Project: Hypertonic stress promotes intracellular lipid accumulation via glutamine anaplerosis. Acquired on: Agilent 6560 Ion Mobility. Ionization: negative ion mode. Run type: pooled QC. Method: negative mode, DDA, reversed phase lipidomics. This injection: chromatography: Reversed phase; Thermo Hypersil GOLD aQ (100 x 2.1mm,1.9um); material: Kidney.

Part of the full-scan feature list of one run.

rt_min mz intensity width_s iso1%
20.13 563.0255 4.7e3 224 -
20.13 301.0065 4.6e3 8 -
20.13 399.0122 4.3e3 77 -
20.13 723.0411 4.0e3 91 -
20.15 621.0330 4.1e3 15 -
20.15 687.0368 4.0e3 55 -
20.15 781.0459 3.6e3 145 -
20.15 377.0065 3.6e3 25 -
20.15 441.0064 3.5e3 9 -
20.16 373.0100 6.4e3 283 -
20.16 375.0054 4.3e3 31 -
20.16 266.9876 4.1e3 16 -
20.16 565.0287 4.0e3 13 -
20.16 283.0028 3.9e3 36 -
20.16 713.0336 3.6e3 17 -
20.16 917.0577 3.5e3 16 -
20.16 305.0199 3.5e3 21 -
20.18 355.0143 6.9e3 82 -
20.18 321.0076 4.2e3 43 -
20.18 743.0431 3.8e3 20 -
20.18 273.0161 3.6e3 9 -
20.19 531.0237 4.2e3 63 -
20.19 471.0173 4.0e3 53 -
20.19 759.0422 3.7e3 35 -
20.19 475.0196 3.3e3 22 -
20.21 517.0211 4.3e3 23 -
20.21 671.0372 4.2e3 72 -
20.21 559.0290 4.2e3 26 -
20.21 753.0431 3.6e3 20 -
20.21 493.0254 3.6e3 24 -
20.21 745.0408 3.5e3 30 -
20.21 439.0169 3.5e3 30 -
20.21 875.0538 3.4e3 36 -
20.22 403.0115 4.8e3 45 -
20.22 276.9978 4.1e3 29 -
20.22 897.0557 3.7e3 75 -
20.22 419.0119 3.7e3 6 -
20.22 509.0291 3.5e3 5 -
20.22 301.0010 3.3e3 8 -
20.24 669.0337 4.1e3 95 -
20.24 397.0161 4.0e3 22 -
20.24 663.0314 3.9e3 45 -
20.24 533.0243 3.8e3 26 -
20.24 753.0518 3.8e3 11 -
20.24 739.0475 3.6e3 13 -
20.24 715.0457 3.4e3 6 -
20.24 915.0574 3.3e3 82 -
20.25 113.0606 8.5e3 298 -
20.25 264.9949 4.9e3 6 -
20.25 289.0076 4.7e3 62 -
20.25 435.0155 4.4e3 48 -
20.25 445.0161 4.3e3 48 -
20.25 565.0233 4.2e3 16 -
20.25 429.0190 4.0e3 25 -
20.25 485.0226 3.9e3 7 -
20.25 507.0215 3.8e3 25 -
20.25 505.0135 3.8e3 13 -
20.25 333.0069 3.6e3 25 -
20.25 607.0238 3.6e3 7 -
20.27 281.0017 4.8e3 13 -
20.27 367.0070 4.0e3 42 -
20.27 425.0130 3.8e3 10 -
20.27 829.0446 3.5e3 14 -
20.27 877.0540 3.4e3 99 -
20.29 395.0109 5.0e3 126 -
20.29 583.0298 4.5e3 36 -
20.29 869.0530 3.7e3 245 -
20.29 296.9989 3.6e3 20 -
20.29 893.0572 3.3e3 56 -
20.30 473.0138 5.6e3 78 -
20.30 609.0298 4.3e3 79 -
20.30 485.0150 4.2e3 49 -
20.30 541.0280 4.1e3 13 -
20.30 729.0415 4.1e3 191 -
20.30 571.0270 3.7e3 93 -
20.30 575.0287 3.4e3 13 -
20.31 369.0012 5.2e3 23 -
20.31 298.9985 4.3e3 4 -
20.31 581.0261 4.2e3 115 -
20.31 381.0069 3.9e3 24 -
20.31 245.0013 3.8e3 49 -
20.31 411.0139 3.7e3 9 -
20.31 905.0556 3.6e3 124 -
20.31 599.0288 3.4e3 24 -
20.33 497.0186 4.5e3 13 -
20.33 611.0330 3.9e3 14 -
20.33 631.0288 3.8e3 48 -
20.33 911.0585 3.7e3 169 -
20.33 273.0084 3.7e3 12 -
20.33 629.0390 3.7e3 5 -
20.33 831.0507 3.6e3 80 -
20.33 871.0527 3.3e3 33 -
20.35 284.9996 4.7e3 14 -
20.35 585.0251 4.1e3 16 -
20.35 353.0125 4.0e3 15 -
20.35 593.0240 3.8e3 23 -
20.35 919.0572 3.3e3 56 -
20.37 423.0102 5.6e3 78 -
20.37 226.9984 4.3e3 9 -
20.37 274.9946 4.3e3 11 -
